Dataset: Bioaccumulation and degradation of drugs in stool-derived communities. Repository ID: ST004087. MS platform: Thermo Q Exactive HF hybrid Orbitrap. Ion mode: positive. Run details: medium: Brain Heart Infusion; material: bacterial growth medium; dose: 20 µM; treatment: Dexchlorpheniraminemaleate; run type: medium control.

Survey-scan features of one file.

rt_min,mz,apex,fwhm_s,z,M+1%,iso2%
2.74,114.1028,3.8e5,2,-,-,-
2.75,310.1399,2.8e6,2,1,18,-
2.75,157.0972,2.2e6,2,-,-,-
2.75,595.3202,2.1e6,2,1,28,-
2.75,251.1502,1.5e6,2,-,-,-
2.75,316.1505,1.4e6,2,-,-,-
2.75,129.1024,1.4e6,2,-,-,-
2.75,275.1351,1.2e6,2,-,-,-
2.75,478.2302,1.2e6,2,1,33,-
2.75,393.2497,1.1e6,3,-,-,-
2.75,218.1138,1.1e6,4,-,-,-
2.75,64.7019,9.5e5,2,-,-,-
2.75,284.1219,9.3e5,2,-,-,-
2.75,516.2669,8.8e5,4,-,-,-
2.75,322.1431,6.9e5,3,-,-,-
2.75,242.1248,6.6e5,2,-,-,-
2.75,529.2691,6.4e5,4,-,-,-
2.75,295.2496,6.1e5,2,-,-,-
2.75,227.1391,5.8e5,4,-,-,-
2.75,264.1013,5.3e5,2,-,-,-
2.75,638.4236,5.3e5,4,-,-,-
2.75,363.1871,5.3e5,4,-,-,-
2.75,64.7030,4.8e5,2,-,-,-
2.75,145.5788,4.0e5,2,-,-,-
2.75,240.1707,4.0e5,2,-,-,-
2.75,407.2141,3.6e5,2,-,-,-
2.75,496.7618,3.5e5,2,-,-,-
2.76,573.3145,2.6e6,2,1,32,-
2.76,231.1108,1.7e6,2,-,-,-
2.76,263.1140,1.4e6,2,-,-,-
2.76,543.2772,1.4e6,2,1,25,-
2.76,361.2083,1.2e6,5,-,-,-
2.76,375.2392,1.1e6,2,1,27,-
2.76,562.2723,1.0e6,2,-,-,-
2.76,659.3360,1.0e6,2,-,-,-
2.76,328.1980,9.2e5,3,-,-,-
2.76,279.1453,7.2e5,2,-,-,-
2.76,430.3024,6.8e5,11,-,-,-
2.76,474.3285,6.4e5,2,-,-,-
2.76,125.0711,5.8e5,11,-,-,-
2.76,654.8630,5.8e5,2,-,-,-
2.76,674.2990,5.6e5,2,-,-,-
2.76,661.2863,5.3e5,2,-,-,-
2.76,288.1667,5.2e5,2,-,-,-
2.76,502.3234,4.2e5,5,-,-,-
2.76,592.3091,3.8e5,2,-,-,-
2.76,359.2653,4.5e6,6,1,25,-
2.76,336.2282,4.5e6,2,1,13,-
2.76,142.0976,3.6e6,3,-,-,-
2.76,437.2510,3.5e6,5,-,-,-
2.76,345.2498,3.5e6,2,-,-,-
2.76,360.1501,2.7e6,2,-,-,-
2.76,422.2495,2.4e6,3,-,-,-
2.76,357.2497,2.3e6,4,1,12,-
2.76,557.3659,1.5e6,3,-,-,-
2.76,687.3327,1.3e6,3,2,82,-
2.76,446.2243,1.2e6,2,-,-,-
2.76,179.1285,9.1e5,3,-,-,-
2.76,158.1176,8.2e5,10,-,-,-
2.76,385.2558,7.6e5,7,-,-,-
2.76,341.1822,7.4e5,4,-,-,-
2.76,265.1297,7.3e5,2,-,-,-
2.76,193.1316,7.2e5,4,-,-,-
2.76,647.3250,6.1e5,2,-,-,-
2.76,326.1346,4.9e5,2,-,-,-
2.76,376.1910,4.4e5,2,-,-,-
2.77,374.6887,4.2e6,2,2,74,-
2.77,368.2301,2.6e6,2,1,21,-
2.77,233.1497,2.0e6,2,-,-,-
2.77,304.1615,1.6e6,2,-,-,-
2.77,287.1172,1.4e6,2,-,-,-
2.77,357.1883,1.3e6,4,-,-,-
2.77,722.3177,1.2e6,3,-,-,-
2.77,180.0866,1.0e6,3,-,-,-
2.77,432.2087,8.7e5,5,-,-,-
2.77,254.6477,8.2e5,2,-,-,-
2.77,334.1437,7.8e5,3,-,-,-
2.77,718.3622,5.5e5,2,-,-,-
2.77,274.1763,4.3e5,2,-,-,-
2.78,465.1654,4.5e6,2,1,17,-
2.78,64.5266,4.1e6,1,-,-,-
2.78,149.0267,4.1e6,2,-,-,-
2.78,253.0933,2.6e6,2,-,-,-
2.78,383.2039,1.7e6,3,-,-,-
2.78,188.0352,1.4e6,2,-,-,-
2.78,653.3616,1.2e6,2,-,-,-
2.78,499.2587,1.1e6,2,2,33,-
2.78,303.1454,9.9e5,2,-,-,-
2.78,74.0241,9.3e5,2,-,-,-
2.78,170.1652,8.0e5,2,-,-,-
2.78,75.0268,7.6e5,2,-,-,-
2.78,253.1295,6.8e5,4,-,-,-
2.78,409.1819,6.3e5,2,-,-,-
2.78,167.0528,5.4e5,2,-,-,-
2.78,365.2187,3.6e5,2,-,-,-
2.78,230.1862,4.3e6,2,1,11,-
2.78,376.1716,2.7e6,5,-,-,-
2.78,231.0977,2.4e6,2,-,-,-
2.78,364.1615,2.1e6,3,-,-,-
2.78,502.2510,1.3e6,2,-,-,-
2.78,487.2166,1.2e6,2,-,-,-
2.78,327.1663,8.4e5,6,-,-,-
2.79,340.1979,3.7e6,3,1,21,-
2.79,430.2299,3.5e6,2,-,-,-
2.79,656.3803,3.3e6,2,1,41,-
2.79,389.2032,3.0e6,3,-,-,-
2.79,125.0001,2.6e6,2,-,-,-
2.79,519.2292,2.6e6,2,-,-,-
2.79,263.1063,2.4e6,2,-,-,-
2.79,328.6936,2.3e6,2,2,51,-
2.79,274.0920,1.8e6,5,-,-,-
2.79,265.0850,1.7e6,2,-,-,-
2.79,198.1237,1.7e6,2,-,-,-
2.79,259.2754,1.7e6,2,-,-,-
2.79,256.9525,1.6e6,2,-,-,-
2.79,433.1930,1.2e6,2,-,-,-
2.79,64.7787,1.1e6,2,-,-,-
2.79,361.1979,1.1e6,3,-,-,-
2.79,650.3667,1.1e6,2,-,-,-
2.79,693.2497,1.0e6,2,-,-,-
2.79,523.2267,1.0e6,2,-,-,-
2.79,423.2601,1.0e6,3,-,-,-
2.79,296.0658,9.5e5,2,-,-,-
2.79,424.2191,8.1e5,2,-,-,-
2.79,623.3159,6.9e5,2,-,-,-
2.79,182.9852,6.2e5,11,-,-,-
2.79,71.0740,5.4e5,1,-,-,-
2.80,184.0733,4.4e6,2,-,-,-
2.80,545.3082,2.8e6,2,1,15,-
2.80,64.7776,1.4e6,2,-,-,-
2.80,333.1655,1.2e6,2,-,-,-
2.80,612.3006,1.1e6,1,-,-,-
2.80,467.2612,9.7e5,3,-,-,-
2.80,573.2877,9.4e5,2,-,-,-
2.80,408.1977,9.0e5,5,-,-,-
2.80,98.9847,8.9e5,1,-,-,-
2.80,316.1633,7.7e5,2,-,-,-
2.80,404.2135,6.8e5,2,-,-,-
2.80,289.1402,4.6e5,4,-,-,-
2.80,252.1710,2.6e6,3,-,-,-
2.80,477.2194,2.5e6,2,-,-,-
2.80,329.1822,2.0e6,3,-,-,-
2.80,551.2849,1.6e6,1,-,-,-
2.80,83.0608,1.2e6,2,-,-,-
2.80,227.1028,1.2e6,3,-,-,-
2.80,608.2958,1.1e6,2,-,-,-
2.80,292.1500,1.0e6,2,-,-,-
2.80,780.4981,9.2e5,2,-,-,-
2.80,409.2447,9.0e5,3,-,-,-
2.80,241.6578,7.1e5,2,-,-,-
2.80,430.2776,7.1e5,4,-,-,-
2.80,338.1826,6.2e5,3,-,-,-
2.80,423.2352,6.2e5,7,-,-,-
2.80,297.1081,6.0e5,3,-,-,-
2.80,248.1133,5.4e5,5,-,-,-
2.80,63.2041,5.1e5,3,-,-,-
2.80,476.2351,5.1e5,5,-,-,-
2.81,109.0690,2.6e6,2,-,-,-
2.81,431.2136,2.5e6,3,-,-,-
2.81,333.1920,2.4e6,3,-,-,-
2.81,588.2989,2.0e6,3,-,-,-
2.81,428.2867,1.6e6,3,-,-,-
2.81,325.0431,1.5e6,3,-,-,-
2.81,192.0867,1.2e6,3,-,-,-
2.81,239.1391,1.1e6,3,-,-,-
2.81,440.2253,1.0e6,2,-,-,-
2.81,61.0317,9.1e5,2,-,-,-
2.81,442.2777,8.4e5,6,-,-,-
2.81,61.0326,8.0e5,2,-,-,-
2.81,438.2538,7.7e5,4,-,-,-
2.81,245.1261,7.6e5,2,-,-,-
2.81,296.1606,7.0e5,2,-,-,-
2.81,72.0511,6.0e5,5,-,-,-
2.81,136.0618,5.6e5,5,-,-,-
2.81,202.1227,4.9e5,23,-,-,-
2.81,362.1558,2.2e6,3,-,-,-
2.81,398.2040,1.1e6,3,-,-,-
2.81,390.1983,1.0e6,1,-,-,-
2.81,606.2623,1.0e6,2,-,-,-
2.81,366.7294,9.0e5,2,-,-,-
2.81,72.0500,6.4e5,5,-,-,-
2.81,98.0240,6.3e5,2,-,-,-
2.81,63.2035,5.8e5,2,-,-,-
2.81,261.1938,4.7e5,3,-,-,-
2.82,319.1402,2.3e6,2,-,-,-
2.82,302.1348,1.9e6,2,-,-,-
2.82,199.0826,1.7e6,1,-,-,-
2.82,436.2405,1.5e6,2,-,-,-
2.82,274.1398,1.4e6,6,-,-,-
2.82,248.1242,1.4e6,4,-,-,-
2.82,387.1993,1.0e6,1,-,-,-
2.82,155.0427,9.4e5,2,-,-,-
2.82,65.0485,8.9e5,3,-,-,-
2.82,377.2033,8.9e5,1,-,-,-
2.82,134.0579,8.5e5,2,-,-,-
2.82,226.1550,8.3e5,3,-,-,-
2.82,70.0293,8.2e5,1,-,-,-
2.82,156.0768,7.1e5,3,-,-,-
2.82,171.0765,6.5e5,2,-,-,-
2.82,346.1613,5.7e5,2,-,-,-
2.82,243.1705,5.3e5,2,-,-,-
2.82,456.2928,4.7e5,4,-,-,-
2.83,385.1289,2.8e6,2,-,-,-
2.83,201.0870,2.7e6,2,-,-,-
2.83,151.0794,2.5e6,2,-,-,-
2.83,275.1253,1.9e6,2,-,-,-
2.83,620.2775,1.9e6,2,-,-,-
2.83,453.2460,1.5e6,3,-,-,-
2.83,343.1726,1.5e6,2,-,-,-
2.83,393.2245,1.5e6,2,-,-,-
2.83,162.0761,1.4e6,4,-,-,-
2.83,149.0576,1.4e6,2,-,-,-
2.83,509.2723,8.6e5,2,-,-,-
2.83,131.0340,8.5e5,2,-,-,-
2.83,85.0289,6.5e5,2,-,-,-
2.83,486.2334,5.8e5,3,-,-,-
2.83,377.2218,5.6e5,2,-,-,-
2.83,458.2977,5.5e5,5,-,-,-
2.83,239.1503,5.4e5,3,-,-,-
2.83,367.1718,5.2e5,2,-,-,-
2.83,504.2300,5.1e5,4,-,-,-
2.83,457.2406,4.7e5,8,-,-,-
2.83,429.2904,4.4e5,3,-,-,-
2.83,469.2412,3.7e5,4,-,-,-
2.83,188.1758,4.5e6,2,-,-,-
2.83,238.1550,3.6e6,2,-,-,-
2.83,389.2507,3.5e6,3,1,16,-
2.83,566.2938,2.8e6,2,-,-,-
2.83,283.6504,2.8e6,2,2,20,-
2.83,282.1184,2.7e6,4,1,21,-
2.83,678.3209,2.5e6,2,1,30,-
2.83,403.2301,1.7e6,8,-,-,-
2.83,402.2715,1.6e6,3,-,-,-
2.83,379.2089,1.4e6,3,-,-,-
2.83,408.2344,1.4e6,2,-,-,-
2.83,373.2557,1.3e6,3,-,-,-
2.83,218.1863,1.3e6,2,-,-,-
2.83,419.1775,1.3e6,2,-,-,-
2.83,289.1508,1.1e6,4,-,-,-
2.83,178.0903,1.0e6,3,-,-,-
2.83,370.2086,1.0e6,5,-,-,-
2.83,531.2774,9.8e5,3,-,-,-
2.83,189.0870,8.3e5,2,-,-,-
2.83,388.2192,8.2e5,2,-,-,-
2.83,395.2289,8.1e5,4,-,-,-
2.83,460.3132,7.4e5,8,-,-,-
2.83,103.0586,5.6e5,2,-,-,-
2.83,494.2726,5.5e5,2,-,-,-
2.83,483.2566,5.4e5,2,-,-,-
2.83,442.3028,4.9e5,2,-,-,-
2.83,352.1976,4.5e5,2,-,-,-
2.83,446.2979,3.9e5,4,-,-,-
2.83,499.3239,3.7e5,4,-,-,-
2.83,648.3186,3.6e5,2,-,-,-
2.83,236.6477,3.5e5,5,-,-,-
2.84,203.1392,4.4e6,2,-,-,-
2.84,301.1508,3.7e6,2,-,-,-
2.84,458.2244,2.8e6,3,1,18,15
2.84,364.1534,2.3e6,2,-,-,-
2.84,131.1292,1.8e6,2,-,-,-
2.84,198.0527,1.7e6,2,-,-,-
2.84,345.1771,1.6e6,2,-,-,-
2.84,447.2273,1.6e6,2,2,48,-
2.84,359.1928,1.2e6,2,-,-,-
2.84,354.2138,9.6e5,2,-,-,-
2.84,254.1500,9.3e5,2,-,-,-
2.84,228.1708,8.7e5,3,-,-,-
2.84,365.2184,7.3e5,3,-,-,-
2.84,391.1822,6.6e5,7,-,-,-
2.84,474.2921,6.3e5,3,-,-,-
2.84,99.3036,5.5e5,3,-,-,-
2.84,272.1971,5.4e5,4,-,-,-
2.84,232.1193,5.3e5,4,-,-,-
2.84,558.2884,3.7e5,3,-,-,-
2.85,326.1825,3.8e6,3,1,18,-
2.85,454.3027,3.1e6,3,1,31,-
2.85,204.0980,2.5e6,2,-,-,-
2.85,713.4195,2.2e6,3,1,49,-
2.85,212.1394,1.6e6,2,-,-,-
2.85,415.1938,1.4e6,2,-,-,-
2.85,371.2405,7.9e5,3,-,-,-
2.85,649.8638,6.8e5,2,-,-,-
2.85,374.2038,5.7e5,3,-,-,-
2.85,644.3075,4.1e6,2,1,32,-
2.85,170.0925,3.7e6,2,-,-,-
2.85,274.2126,2.8e6,2,1,15,-
2.85,341.2185,2.8e6,3,1,19,-
2.85,723.3645,2.6e6,2,3,136,-
2.85,227.6550,2.0e6,3,2,28,-
2.85,315.1663,1.7e6,2,-,-,-
2.85,211.1078,1.5e6,2,-,-,-
2.85,278.1349,1.5e6,3,-,-,-
2.85,511.2508,1.4e6,3,-,-,-
2.85,213.1711,1.4e6,2,-,-,-
2.85,343.2343,1.3e6,4,-,-,-
2.85,319.1502,1.1e6,2,-,-,-
2.85,428.2145,1.0e6,4,-,-,-
2.85,533.2676,7.3e5,2,2,75,-
2.85,131.3328,6.8e5,2,-,-,-
2.85,417.1984,6.7e5,5,-,-,-
2.85,137.6101,6.3e5,2,-,-,-
2.85,164.1289,5.0e5,2,-,-,-
2.85,131.3358,4.9e5,2,-,-,-
2.85,172.1207,4.7e5,3,-,-,-
2.85,427.2303,4.6e5,4,-,-,-
2.85,299.6874,4.3e5,2,-,-,-
2.85,582.2885,4.0e5,2,-,-,-
2.85,264.1689,3.9e5,3,-,-,-
2.85,287.1716,3.7e5,3,-,-,-
2.85,404.2326,3.5e5,2,-,-,-
2.86,334.1611,4.7e6,2,-,-,-
2.86,290.1348,4.0e6,3,1,11,-
2.86,463.2040,2.0e6,3,1,24,-
2.86,387.1875,1.8e6,2,-,-,-
2.86,348.0707,1.6e6,2,-,-,-
2.86,502.2988,1.5e6,2,-,-,-
2.86,519.2933,1.3e6,2,1,27,-
2.86,450.2569,1.3e6,3,-,-,-
2.86,679.6844,1.1e6,2,3,97,-
2.86,444.2816,1.1e6,4,-,-,-
2.86,507.2693,6.9e5,2,2,65,-
2.86,434.2244,5.8e5,3,-,-,-
2.86,355.7137,5.3e5,2,-,-,-
2.86,157.1336,5.1e5,3,-,-,-
2.86,596.3766,5.1e5,3,-,-,-
2.86,757.3738,5.0e5,2,-,-,-
2.86,432.2821,5.0e5,3,-,-,-
2.86,473.3089,4.8e5,4,-,-,-
2.86,332.1462,4.6e5,2,-,-,-
2.86,501.1948,4.0e5,2,-,-,-
2.86,147.1129,3.9e5,2,-,-,-
2.87,252.1079,3.4e6,6,1,13,-
2.87,442.7478,2.4e6,2,2,33,-
2.87,428.2620,2.2e6,2,1,20,-
2.87,443.2186,1.7e6,2,2,43,-
2.87,365.1056,1.2e6,2,-,-,-
2.87,351.2030,1.2e6,4,-,-,-
2.87,409.2205,8.6e5,4,-,-,-
2.87,288.2279,8.0e5,2,-,-,-
2.87,287.1173,7.8e5,2,-,-,-
2.87,214.6345,7.6e5,2,-,-,-
2.87,174.1603,7.1e5,3,-,-,-
2.87,372.1879,6.6e5,6,-,-,-
2.87,251.6530,5.4e5,2,-,-,-
2.87,488.2831,5.3e5,3,-,-,-
2.87,369.7299,4.7e5,2,-,-,-
2.87,529.3348,4.7e5,2,-,-,-
2.87,669.3563,4.3e5,2,-,-,-
2.87,423.2227,4.2e5,4,-,-,-
2.87,268.1657,3.9e5,4,-,-,-
2.87,405.1983,3.7e6,3,1,18,-
2.87,416.2143,2.5e6,2,1,21,-
2.87,600.2993,2.4e6,2,1,25,-
2.87,234.0974,2.0e6,6,-,-,-
2.87,724.3155,1.6e6,2,1,31,-
2.87,384.1880,1.1e6,3,-,-,-
2.87,403.1823,9.1e5,3,-,-,-
2.87,358.1722,8.7e5,2,-,-,-
2.87,559.2725,8.4e5,3,-,-,-
2.87,300.1668,7.5e5,2,-,-,-
2.87,381.2135,7.4e5,4,-,-,-
2.87,352.7269,6.8e5,2,-,-,-
2.87,373.1835,5.7e5,3,-,-,-
2.87,278.6765,4.5e5,3,-,-,-
2.87,452.2505,4.4e5,3,-,-,-
2.88,206.1521,4.7e6,2,2,23,-
2.88,414.2715,3.4e6,2,1,21,-
2.88,443.7428,2.9e6,3,2,54,-
2.88,373.2448,2.8e6,3,-,-,-
2.88,375.2355,2.7e6,4,1,21,-
2.88,661.3312,2.5e6,3,3,121,-
2.88,294.1673,2.0e6,2,-,-,-
2.88,418.2662,1.7e6,3,1,23,-
2.88,400.2558,1.6e6,2,-,-,-
2.88,187.1260,1.5e6,3,-,-,-
2.88,398.2039,1.5e6,2,-,-,-
2.88,435.2087,1.3e6,2,-,-,-
2.88,267.1012,8.7e5,2,-,-,-
2.88,485.2353,7.3e5,3,-,-,-
2.88,465.2017,7.2e5,2,-,-,-
2.88,414.2106,6.5e5,2,-,-,-
2.88,421.1928,5.4e5,3,-,-,-
2.88,349.1906,5.0e5,2,-,-,-
2.88,422.7355,4.3e5,2,-,-,-
2.88,486.2921,3.6e5,2,-,-,-
2.89,369.2500,4.2e6,2,1,17,-
2.89,357.2499,3.8e6,2,1,20,-
2.89,179.1286,3.5e6,2,2,25,-
2.89,185.1286,3.3e6,3,2,21,-
2.89,375.2237,2.9e6,3,1,19,-
2.89,360.6875,2.3e6,3,2,38,-
2.89,416.2617,1.5e6,5,-,-,-
2.89,388.2557,1.4e6,6,-,-,-
2.89,111.5591,1.2e6,2,-,-,-
2.89,425.7247,1.2e6,2,2,51,-
2.89,198.0874,1.2e6,3,-,-,-
2.89,617.6511,1.1e6,3,3,109,-
2.89,626.3875,8.7e5,2,-,-,-
2.89,147.5873,8.5e5,3,-,-,-
2.89,111.5616,8.4e5,2,-,-,-
